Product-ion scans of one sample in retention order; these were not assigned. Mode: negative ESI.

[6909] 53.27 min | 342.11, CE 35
very strong [over 50%]: m/z 178.91	180.09	324.34
strong [15 to 50%]: m/z 112.97	118.78	132.08	143.73	145.21	239.90	297.09	298.63	306.01	323.35	326.30	328.46
medium [4 to 15%]: m/z 101.25	113.81	130.74	149.11	173.05	173.93	199.20	205.07	240.98	251.91	271.03	282.02	304.50

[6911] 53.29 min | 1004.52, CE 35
very strong [over 50%]: m/z 606.49	836.66
strong [15 to 50%]: m/z 438.36	703.48	986.70
medium [4 to 15%]: m/z 341.33	367.57	397.11	452.29	981.88	987.42
weak [up to 4%]: m/z 299.91	323.45	393.95	414.21	493.39	588.41	628.22	723.58	739.37	765.54	818.48	925.69	931.28

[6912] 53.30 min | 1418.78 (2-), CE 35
very strong [over 50%]: m/z 1006.72	1400.59	1659.66
strong [15 to 50%]: m/z 1190.65	1345.88	1382.46	1938.00	1966.93	1974.74	1982.77
medium [4 to 15%]: m/z 1369.58	1850.74	1891.33	1917.76	1972.52	1979.64	1995.08	1997.82

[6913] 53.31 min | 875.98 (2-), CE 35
very strong [over 50%]: m/z 713.68	812.48	867.87
strong [15 to 50%]: m/z 591.88	704.53	721.26	756.40	757.26	763.33	771.30	840.99	1313.58	1442.78	1513.92	1514.87	1637.37
medium [4 to 15%]: m/z 440.50	600.48	708.64	764.17	764.97	770.32	828.40	868.76	1314.82	1443.82	1516.16	1638.37

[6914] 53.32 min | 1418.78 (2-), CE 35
very strong [over 50%]: m/z 658.58	1908.29	1936.34	1970.24
strong [15 to 50%]: m/z 1400.01	1648.34	1914.97	1958.02	1967.88	1982.76	1990.97	1998.95

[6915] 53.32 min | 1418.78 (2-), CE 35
very strong [over 50%]: m/z 1997.41
strong [15 to 50%]: m/z 1383.52	1964.07
medium [4 to 15%]: m/z 1401.67	1420.32	1896.01	1909.96	1924.81	1928.63	1953.67	1957.34	1959.34	1984.07	1985.57	1996.34
weak [up to 4%]: m/z 1485.23

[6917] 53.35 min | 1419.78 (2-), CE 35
very strong [over 50%]: m/z 1983.13
strong [15 to 50%]: m/z 1299.18	1972.57
medium [4 to 15%]: m/z 1230.03	1928.32
weak [up to 4%]: m/z 1374.34	1521.15	1661.02	1776.79	1836.71	1838.59	1904.25	1914.32	1927.34	1931.74	1936.65	1966.90	1970.25	1981.23	1996.71

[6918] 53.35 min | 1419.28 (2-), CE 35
very strong [over 50%]: m/z 1283.61	1967.71
strong [15 to 50%]: m/z 1047.78	1159.93	1397.20	1400.73	1810.62	1822.74	1931.07	1972.26	1979.12	1979.98	1983.51	1989.08
medium [4 to 15%]: m/z 1632.77	1940.32	1973.66	1994.85	1999.21

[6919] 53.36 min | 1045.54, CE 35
very strong [over 50%]: m/z 1027.55
strong [15 to 50%]: m/z 930.48	1010.53
medium [4 to 15%]: m/z 799.51	1028.58
weak [up to 4%]: m/z 914.33

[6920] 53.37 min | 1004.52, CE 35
very strong [over 50%]: m/z 606.48	836.45	986.65
strong [15 to 50%]: m/z 397.35	438.45	703.52
medium [4 to 15%]: m/z 300.22	394.02	452.56	527.45	589.38	626.28	750.59	818.62	858.45	906.75	924.21	987.79
weak [up to 4%]: m/z 307.59	321.30	330.46	414.34	479.22	588.43	739.66	819.40	889.84	974.02

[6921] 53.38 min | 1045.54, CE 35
very strong [over 50%]: m/z 1028.57
strong [15 to 50%]: m/z 1011.61	1027.57
medium [4 to 15%]: m/z 800.60	930.52	931.66	1010.65	1029.53
weak [up to 4%]: m/z 799.67	914.60

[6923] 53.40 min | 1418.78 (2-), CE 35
very strong [over 50%]: m/z 1389.89	1948.64
strong [15 to 50%]: m/z 1943.04	1958.10	1986.69
medium [4 to 15%]: m/z 1664.82	1963.89

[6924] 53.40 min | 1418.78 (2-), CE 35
very strong [over 50%]: m/z 1983.99
weak [up to 4%]: m/z 1243.50

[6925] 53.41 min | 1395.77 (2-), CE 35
very strong [over 50%]: m/z 1232.93	1375.05
strong [15 to 50%]: m/z 1161.43	1203.56	1216.91	1224.05	1282.04
medium [4 to 15%]: m/z 683.65	740.59	816.62	998.27	1118.70	1119.34	1125.92	1153.05	1204.62	1208.50	1212.44	1224.78	1225.52	1273.44	1337.44	1378.88	1458.89	1569.91	1570.86	1587.90	1698.93

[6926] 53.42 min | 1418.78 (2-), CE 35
very strong [over 50%]: m/z 1272.21	1397.74	1949.73	1973.49
strong [15 to 50%]: m/z 1205.99	1238.78	1294.06	1367.45	1372.32	1617.19	1792.35	1834.27	1857.17	1886.67	1890.37	1906.58	1931.18	1938.46	1960.80	1972.57	1975.82	1984.50	1990.81

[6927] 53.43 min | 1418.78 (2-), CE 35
very strong [over 50%]: m/z 1376.37	1377.94	1991.71
strong [15 to 50%]: m/z 1306.03	1402.15	1744.60	1781.32	1836.50	1865.68	1930.42	1936.28	1942.87	1957.79	1960.86	1973.98	1984.59	1989.35	1995.06	1998.48
medium [4 to 15%]: m/z 1782.17	1812.69	1907.88	1955.89

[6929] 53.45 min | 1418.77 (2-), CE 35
very strong [over 50%]: m/z 1400.50	1803.35	1898.34
strong [15 to 50%]: m/z 1250.80	1364.64	1387.30	1713.32	1808.88	1863.92	1944.60	1955.91	1978.49	1986.07	1991.05
medium [4 to 15%]: m/z 1835.57	1980.18	1981.43

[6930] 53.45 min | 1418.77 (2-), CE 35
very strong [over 50%]: m/z 1977.01
strong [15 to 50%]: m/z 1204.92	1376.63	1391.50	1398.06	1872.21	1928.80	1966.64
medium [4 to 15%]: m/z 1171.91	1185.67	1298.37	1314.54	1780.11	1873.00	1874.82	1917.17	1940.16	1971.02
weak [up to 4%]: m/z 1974.71	1985.32

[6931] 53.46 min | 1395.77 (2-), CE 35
very strong [over 50%]: m/z 1233.34	1375.04
strong [15 to 50%]: m/z 1161.48	1203.60	1216.98	1224.06	1232.69	1282.11	1337.52	1569.93	1996.46
medium [4 to 15%]: m/z 740.54	816.52	1117.31	1118.61	1119.28	1125.99	1204.73	1224.85	1225.87	1329.20	1378.65	1458.80	1459.90	1570.81	1588.05	1698.83	1699.83

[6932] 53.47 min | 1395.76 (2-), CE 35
very strong [over 50%]: m/z 1232.96	1374.84	1375.54
strong [15 to 50%]: m/z 816.48	1119.48	1161.52	1203.73	1204.66	1216.89	1223.96	1224.79	1233.77	1282.02	1337.65	1458.85	1569.93	1570.93	1587.84	1588.90
medium [4 to 15%]: m/z 1110.75	1126.08	1175.99	1203.06	1212.45	1217.65	1378.94	1459.88	1571.91

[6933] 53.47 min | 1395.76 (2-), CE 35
very strong [over 50%]: m/z 1232.70	1374.82
strong [15 to 50%]: m/z 816.44	1118.87	1161.42	1203.72	1223.66	1224.33	1281.86	1337.26	1458.85	1569.89	1587.86
medium [4 to 15%]: m/z 439.41	740.60	997.93	1052.27	1109.96	1125.73	1152.89	1211.86	1216.77	1225.39	1273.29	1328.65	1552.85	1570.95	1698.76

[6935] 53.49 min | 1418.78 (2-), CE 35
very strong [over 50%]: m/z 1993.54
medium [4 to 15%]: m/z 1949.22
weak [up to 4%]: m/z 1181.47	1306.41	1401.65	1941.98	1971.21

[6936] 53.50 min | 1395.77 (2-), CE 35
very strong [over 50%]: m/z 1232.97	1375.34
strong [15 to 50%]: m/z 1118.89	1161.11	1161.74	1203.59	1216.88	1224.51	1281.68	1282.33	1337.42	1374.70	1458.81	1569.88	1570.89	1587.83
medium [4 to 15%]: m/z 816.71	1102.27	1204.74	1208.46	1211.95	1223.74	1225.61	1273.45	1328.86	1378.72	1588.96	1698.82

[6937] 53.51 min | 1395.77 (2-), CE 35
very strong [over 50%]: m/z 1233.03	1375.49
strong [15 to 50%]: m/z 816.63	1119.07	1161.52	1203.49	1217.02	1223.95	1224.88	1233.82	1281.71	1282.51	1337.58	1374.66	1569.73	1570.89	1587.88
medium [4 to 15%]: m/z 740.48	1125.87	1153.00	1162.26	1176.21	1204.64	1211.99	1329.05	1366.59	1378.42	1458.82

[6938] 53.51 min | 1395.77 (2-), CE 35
very strong [over 50%]: m/z 1232.67	1374.77
strong [15 to 50%]: m/z 816.41	1161.24	1203.56	1211.66	1216.83	1223.67	1224.35	1281.77	1337.20	1458.82	1569.87	1587.83
medium [4 to 15%]: m/z 740.57	1092.66	1110.44	1118.65	1152.92	1175.55	1208.27	1214.84	1225.33	1306.85	1328.65	1378.24	1552.77	1698.73

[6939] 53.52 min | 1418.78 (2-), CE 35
very strong [over 50%]: m/z 1125.56	1398.39
strong [15 to 50%]: m/z 1306.27	1391.15	1883.55	1934.30	1944.59
medium [4 to 15%]: m/z 834.37	1402.88	1633.62	1669.69	1795.37	1957.64

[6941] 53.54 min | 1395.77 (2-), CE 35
very strong [over 50%]: m/z 1233.38	1375.39
strong [15 to 50%]: m/z 1161.53	1203.64	1217.07	1224.47	1232.60	1282.54	1570.93
medium [4 to 15%]: m/z 1111.26	1118.80	1126.00	1153.11	1162.39	1167.38	1204.64	1211.99	1217.83	1225.61	1273.97	1337.60	1338.38	1366.11	1378.56	1458.86	1569.95	1571.83	1588.20

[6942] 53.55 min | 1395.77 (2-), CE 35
very strong [over 50%]: m/z 1233.11	1233.84	1375.39
strong [15 to 50%]: m/z 1161.99	1204.64	1217.17	1224.98	1282.51	1337.82	1376.32	1570.85
medium [4 to 15%]: m/z 740.51	816.55	998.99	1119.18	1203.54	1205.64	1217.89	1224.03	1225.91	1338.69	1458.89	1459.75	1569.91	1571.89	1587.93	1588.94	1699.88

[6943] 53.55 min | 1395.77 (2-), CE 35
very strong [over 50%]: m/z 1232.85	1374.72
strong [15 to 50%]: m/z 816.57	1118.70	1161.23	1203.55	1216.64	1223.62	1224.25	1281.77	1337.18	1375.44	1569.83	1587.83
medium [4 to 15%]: m/z 439.37	683.60	1092.68	1152.82	1208.26	1211.69	1225.21	1273.25	1328.58	1378.40	1458.94	1552.90	1571.01	1698.83

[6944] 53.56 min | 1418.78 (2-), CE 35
very strong [over 50%]: m/z 1789.77
strong [15 to 50%]: m/z 1093.55	1343.64	1402.31
medium [4 to 15%]: m/z 1092.90	1196.40	1858.89	1967.30	1972.13	1986.91	1991.24
weak [up to 4%]: m/z 1981.10

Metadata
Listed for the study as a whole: food metagenome, blank sample
Instrument: LTQ-FT (Thermo Fisher Scientific)
Run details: food: Lactic acid bacteria beverages; organism: food metagenome
Study: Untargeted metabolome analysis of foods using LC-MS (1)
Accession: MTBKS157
